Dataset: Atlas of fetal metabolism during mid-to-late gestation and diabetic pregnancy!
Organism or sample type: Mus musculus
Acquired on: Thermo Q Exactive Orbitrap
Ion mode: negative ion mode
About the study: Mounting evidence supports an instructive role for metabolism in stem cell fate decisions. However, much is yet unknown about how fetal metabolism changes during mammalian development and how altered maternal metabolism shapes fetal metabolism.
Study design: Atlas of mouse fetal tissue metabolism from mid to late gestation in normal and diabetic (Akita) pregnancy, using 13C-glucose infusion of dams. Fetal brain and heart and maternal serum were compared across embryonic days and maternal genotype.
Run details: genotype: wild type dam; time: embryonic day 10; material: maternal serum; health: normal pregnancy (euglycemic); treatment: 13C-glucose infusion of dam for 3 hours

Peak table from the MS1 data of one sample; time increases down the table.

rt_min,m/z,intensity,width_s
8.01,643.5888,5.5e5,15
8.01,827.0789,4.9e5,15
8.01,312.9861,4.9e5,9
8.01,313.0365,4.6e5,16
8.01,957.1465,3.9e5,16
8.01,328.9894,3.6e5,18
8.01,291.0163,3.4e5,21
8.01,291.0493,2.8e5,30
8.01,808.1051,2.8e5,15
8.01,809.1028,2.7e5,12
8.01,291.1550,2.3e5,9
8.01,313.1056,1.9e5,31
8.01,291.1197,1.7e5,24
8.01,268.0540,1.3e5,9
8.01,366.9848,9.1e4,24
8.01,86.0225,7.7e4,21
8.01,203.1023,7.4e4,30
8.01,291.9554,6.8e4,24
8.06,635.0988,3.8e5,13
8.06,811.1016,3.6e5,16
8.06,156.0727,3.2e5,18
8.06,335.0331,3.0e5,22
8.06,78.2630,2.8e5,16
8.06,156.0151,2.8e5,13
8.06,156.0440,1.9e5,21
8.06,504.1237,1.7e5,16
8.06,800.6174,1.5e5,13
8.06,110.0075,1.3e5,18
8.06,941.1688,1.2e5,13
8.06,212.0636,1.2e5,19
8.06,493.0387,1.1e5,13
8.06,244.0577,9.9e4,16
8.06,182.9536,6.7e4,19
8.06,153.9969,6.5e4,21
8.12,155.9993,3.0e5,24
8.12,155.9684,1.4e5,21
8.12,658.0516,9.3e4,13
8.12,252.0170,7.1e4,13
8.12,129.0540,5.9e4,74
8.17,488.1460,2.0e5,13
8.17,489.1483,1.1e5,13
8.17,182.8971,1.1e5,80
8.17,235.1690,8.6e4,74
8.17,177.0389,7.8e4,25
8.17,649.0916,6.6e4,13
8.17,184.9318,3.8e4,25
8.17,154.0856,3.1e4,70
8.17,162.0473,2.8e4,16
8.17,191.0545,2.4e4,12
8.22,129.0176,5.2e5,9
8.22,275.0453,2.8e5,92
8.22,160.0598,2.7e5,16
8.22,607.1291,2.3e5,19
8.22,257.0349,9.6e4,19
8.22,96.9754,9.0e4,162
8.22,636.0813,8.5e4,12
8.22,180.4974,7.2e4,16
8.22,314.9803,6.3e4,19
8.22,669.0503,5.7e4,12
8.22,315.1047,4.9e4,28
8.22,861.1942,4.6e4,16
8.22,134.0352,4.3e4,16
8.22,264.0398,3.0e4,12
8.22,91.0295,3.0e4,70
8.27,176.9917,4.6e5,16
8.27,166.0207,4.2e5,25
8.27,177.9910,2.8e5,16
8.27,286.0012,1.6e5,22
8.27,667.0537,8.0e4,16
8.27,150.0382,7.7e4,38
8.27,149.0334,5.1e4,28
8.27,288.9966,3.9e4,22
8.27,683.0331,3.9e4,22
8.27,93.0161,3.9e4,70
8.27,112.9839,3.1e4,67
8.27,254.2478,3.1e4,67
8.27,246.9602,2.8e4,48
8.27,99.0435,2.0e4,38
8.27,230.9848,1.9e4,42
8.32,351.9957,5.3e5,16
8.32,558.0614,2.5e5,16
8.32,547.1354,1.1e5,19
8.32,439.0368,9.0e4,19
8.32,587.0793,5.2e4,12
8.32,341.1075,4.4e4,29
8.32,438.0359,4.1e4,19
8.32,437.0348,4.0e4,19
8.32,298.9853,3.4e4,16
8.32,184.9511,3.1e4,64
8.32,231.0610,2.4e4,16
8.32,223.4849,2.2e4,51
8.38,224.0220,5.2e5,16
8.38,274.1034,3.7e5,16
8.38,229.0104,2.1e5,16
8.38,463.0952,1.5e5,12
8.38,363.0318,1.4e5,16
8.38,289.9942,1.2e5,25
8.38,285.9883,1.2e5,19
8.38,381.0422,9.7e4,16
8.38,405.0896,7.8e4,12
8.38,563.1124,7.1e4,22
8.38,174.0149,6.5e4,16
8.38,80.9731,6.3e4,16
8.38,373.0634,5.4e4,12
8.38,489.1291,5.3e4,12
8.38,353.0224,4.5e4,16
8.38,295.0387,3.9e4,25
8.38,143.0333,3.7e4,42
8.38,189.0866,3.4e4,25
8.38,190.9475,3.3e4,22
8.38,131.0230,3.2e4,22
8.38,585.0801,3.1e4,19
8.38,103.0132,2.9e4,64
8.38,94.9690,2.7e4,64
8.38,271.0236,2.4e4,16
8.38,664.0544,2.1e4,19
8.38,117.0535,2.1e4,25
8.38,261.1485,1.7e4,35
8.43,294.9914,1.8e5,32
8.43,313.0029,1.5e5,29
8.43,582.0836,1.2e5,13
8.43,425.1029,1.0e5,16
8.43,581.0856,9.0e4,13
8.43,112.0387,7.9e4,22
8.43,174.0109,7.2e4,19
8.43,678.0361,5.7e4,22
8.43,190.0164,5.3e4,28
8.43,175.0144,4.9e4,19
8.43,346.0541,4.4e4,19
8.43,443.1135,4.1e4,13
8.43,483.1080,3.6e4,25
8.43,184.9882,3.3e4,45
8.43,217.0145,3.3e4,25
8.43,203.0659,3.1e4,13
8.43,94.9890,2.7e4,67
8.43,260.0221,2.1e4,13
8.48,383.0449,4.5e5,22
8.48,419.0660,4.2e5,22
8.48,87.0071,3.3e5,29
8.48,165.0388,1.6e5,29
8.48,85.0279,1.5e5,35
8.48,368.9833,9.4e4,19
8.48,369.9807,9.3e4,22
8.48,662.0594,7.1e4,22
8.48,697.0066,6.7e4,13
8.48,429.1607,5.1e4,13
8.48,191.0471,5.0e4,25
8.48,190.9899,4.9e4,29
8.48,677.0371,4.7e4,16
8.48,83.0122,4.4e4,29
8.48,191.0091,3.3e4,19
8.48,370.9780,3.0e4,16
8.48,337.0398,3.0e4,19
8.48,450.9458,2.6e4,16
8.48,355.0503,2.2e4,16
8.48,408.9901,2.1e4,16
8.53,111.0071,2.6e5,29
8.53,390.9795,1.9e5,29
8.53,183.0278,9.7e4,102
8.53,323.0270,7.7e4,16
8.53,194.0283,6.9e4,29
8.53,166.0129,6.4e4,19
8.53,217.0452,5.3e4,19
8.53,389.9834,4.8e4,29
8.53,171.0177,4.5e4,61
8.53,606.0714,4.3e4,13
8.53,293.9961,3.9e4,29
8.53,144.9738,3.9e4,54
8.53,80.9635,3.9e4,58
8.53,147.0756,3.8e4,25
8.53,197.0385,3.6e4,26
8.53,468.9566,3.6e4,26
8.53,120.0108,3.6e4,23
8.53,371.9725,3.4e4,23
8.53,312.0070,3.4e4,25
8.53,212.0390,2.6e4,16
8.53,95.0036,2.4e4,61
8.53,222.9847,1.4e4,20
8.59,245.0112,1.5e5,23
8.59,372.9688,1.4e5,29
8.59,99.0071,1.1e5,32
8.59,361.0162,1.0e5,13
8.59,364.9832,9.4e4,26
8.59,382.9938,8.6e4,26
8.59,103.9972,8.3e4,74
8.59,461.0791,8.3e4,16
8.59,379.0265,6.6e4,13
8.59,171.9991,6.0e4,16
8.59,258.0372,4.6e4,13
8.59,152.9789,4.3e4,20
8.59,204.0501,4.0e4,20
8.59,524.0859,3.7e4,13
8.59,521.0547,3.7e4,20
8.59,505.0778,3.5e4,35
8.59,545.1735,3.1e4,13
8.59,105.0362,3.0e4,45
8.59,102.0625,2.8e4,64
8.59,122.0230,2.7e4,26
8.59,563.1840,2.6e4,13
8.59,171.0396,2.5e4,16
